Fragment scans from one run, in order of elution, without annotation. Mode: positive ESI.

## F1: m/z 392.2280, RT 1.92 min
strong (>30%): 375.195 374.369
medium (5-30%): 357.233 157.063 113.070 97.116 99.126 111.123 332.240 329.160 127.120 148.942 115.120 373.395 280.265 341.248 169.137 141.047 171.207 123.124 109.059 262.193

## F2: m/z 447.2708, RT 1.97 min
strong (>30%): 431.298 413.173
medium (5-30%): 430.490 318.203 169.097 371.153 157.007 99.025 115.118 123.089 113.134 141.107 97.073 111.096 109.055 301.220 204.176 125.142 397.262 243.159 187.095 429.474

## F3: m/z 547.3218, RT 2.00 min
strong (>30%): 529.190 530.262 417.232
medium (5-30%): 512.356 489.397 487.151 449.176 459.299 415.318 503.336 269.131 361.150 511.393 357.246 538.631 286.208 123.125 426.912 470.188 447.539 359.198 471.255

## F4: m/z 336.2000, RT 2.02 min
strong (>30%): 318.204 97.065 99.044 318.244 164.107 101.059 204.137 220.145 312.355 274.098 208.997 107.086 307.794

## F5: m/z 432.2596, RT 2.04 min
strong (>30%): 416.286 415.325
medium (5-30%): 373.120 398.313 345.258 387.268 375.293 303.270 319.220 320.845
weak (<5%): 356.260 405.367 389.254 388.416 247.212 123.120 358.933 333.266

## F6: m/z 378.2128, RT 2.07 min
strong (>30%): 361.248 360.253 157.144 99.100 115.108 97.045 113.025 343.213 141.092
medium (5-30%): 100.996 123.110 111.122 248.233 231.141 139.078 318.175 155.168 320.316 142.147 109.132 125.132 220.186

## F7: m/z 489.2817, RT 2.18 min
strong (>30%): 471.249 480.754 472.218
medium (5-30%): 454.323 427.281 390.982 429.228 445.372 453.207 389.213 359.339 431.208 401.163 412.302 478.180 443.235 375.290 457.331 369.265 299.247 317.375 415.392

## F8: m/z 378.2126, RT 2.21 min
strong (>30%): 361.296 360.381 369.446 99.051 157.026 115.070
medium (5-30%): 101.105 248.281 97.052 123.110 343.237 141.133 113.101 318.153 280.256 231.072 137.149 316.766 221.203 370.358 155.127 219.927

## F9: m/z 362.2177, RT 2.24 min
strong (>30%): 345.281
medium (5-30%): 344.247 327.116 113.039 157.131 97.133 123.102 115.076 232.150 111.121 101.136 299.277 317.261
weak (<5%): 302.315 243.292 137.179

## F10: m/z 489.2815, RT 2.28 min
strong (>30%): 480.802 471.339 472.241
medium (5-30%): 454.305 429.142 457.202 359.154 453.279 401.256 431.320 445.256 470.386 391.101 389.197 444.316 283.138 255.196 398.912
weak (<5%): 427.375 329.287 443.357 299.247

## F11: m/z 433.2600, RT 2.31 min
strong (>30%): 416.301 433.264 415.342
medium (5-30%): 342.252 375.247 401.302 398.265 389.328 373.243
weak (<5%): 387.302 371.216 391.212

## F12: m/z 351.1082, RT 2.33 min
strong (>30%): 333.370
medium (5-30%): 315.200 293.149 305.214 263.251 207.239 251.202 309.241 277.257 247.073 289.312 245.238 153.144 123.104
weak (<5%): 179.215 219.262 193.182

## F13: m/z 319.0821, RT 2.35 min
strong (>30%): 99.044 256.098 123.080 97.064 111.043 255.167 290.096 212.200 184.837

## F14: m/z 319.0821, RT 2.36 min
strong (>30%): 301.265 302.141
medium (5-30%): 277.213 273.268 259.232 223.174 157.172 287.107 193.057 257.244 275.282 201.151 207.239 149.067 243.278 241.162 283.275 291.300 95.128 111.070 175.188 115.054

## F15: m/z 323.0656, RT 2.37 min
strong (>30%): 245.108 291.066 305.104
medium (5-30%): 227.088 197.111 273.061

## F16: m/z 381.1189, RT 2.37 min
strong (>30%): 349.210 267.123 123.042
medium (5-30%): 137.096 123.081 209.079 113.060 133.936 95.030 107.894 110.996 95.901 263.213

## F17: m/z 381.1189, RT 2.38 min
strong (>30%): 363.279 323.058
medium (5-30%): 321.236 345.349 349.278 335.240 362.399 293.207 193.244 339.222 267.148 317.357 179.187 223.147 281.147 137.061 209.117 353.436 251.140
weak (<5%): 235.213 364.244 319.249

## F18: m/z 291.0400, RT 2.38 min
strong (>30%): 258.994 213.032
medium (5-30%): 273.033 165.021 126.990

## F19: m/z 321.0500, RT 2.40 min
strong (>30%): 195.045
medium (5-30%): 303.205 279.102
weak (<5%): 165.109

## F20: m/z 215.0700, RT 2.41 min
strong (>30%): 119.030
medium (5-30%): 101.042 83.043 164.990 97.030 71.054 197.062

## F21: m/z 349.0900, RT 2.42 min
strong (>30%): 331.280
medium (5-30%): 340.412 332.204 313.322 289.260 291.228 303.319 317.299 261.205 271.156 307.339 231.117 314.213 219.240 123.161
weak (<5%): 179.208

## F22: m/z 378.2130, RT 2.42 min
strong (>30%): 261.049 360.312 361.198 157.017 99.120 115.129 113.049 97.107
medium (5-30%): 291.147 343.205 248.266 111.102 141.100 101.136 137.146 359.412 346.305 231.248 332.371 131.123 125.134 342.325

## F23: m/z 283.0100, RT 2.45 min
strong (>30%): 177.149 133.103 265.163 89.097
medium (5-30%): 195.170 237.213 239.233 123.123 221.173 241.145 247.227 169.160 225.159
weak (<5%): 229.111

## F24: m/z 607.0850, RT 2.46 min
strong (>30%): 315.082
medium (5-30%): 589.414

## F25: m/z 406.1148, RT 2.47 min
strong (>30%): 114.030
medium (5-30%): 293.030 291.001 389.168
weak (<5%): 388.257 374.082

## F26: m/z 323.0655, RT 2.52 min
strong (>30%): 245.045 291.031 305.046
medium (5-30%): 227.054 197.049 273.008

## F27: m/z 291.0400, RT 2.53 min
strong (>30%): 259.031 213.052
medium (5-30%): 273.127 165.047 127.016
weak (<5%): 274.144

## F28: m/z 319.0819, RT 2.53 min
strong (>30%): 259.117 99.044 230.293 285.900 272.045 280.242 137.150

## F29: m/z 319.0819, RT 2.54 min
strong (>30%): 301.234 302.252 259.146 287.157
medium (5-30%): 277.106 157.139 99.131 237.072 273.249 275.154 165.142 219.058 261.221 257.272 193.145 283.209 97.123 137.078 284.202 247.283 101.112 177.135

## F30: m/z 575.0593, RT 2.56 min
strong (>30%): 315.030 283.016
medium (5-30%): 557.245
weak (<5%): 493.203 515.268

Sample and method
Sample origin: Homo sapiens
Instrument: LTQ Velos ETD
This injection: material: blood plasma; method: LC-MS/MS lipidomics positive mode; clinical group: reference population, no known metabolic disease
Project: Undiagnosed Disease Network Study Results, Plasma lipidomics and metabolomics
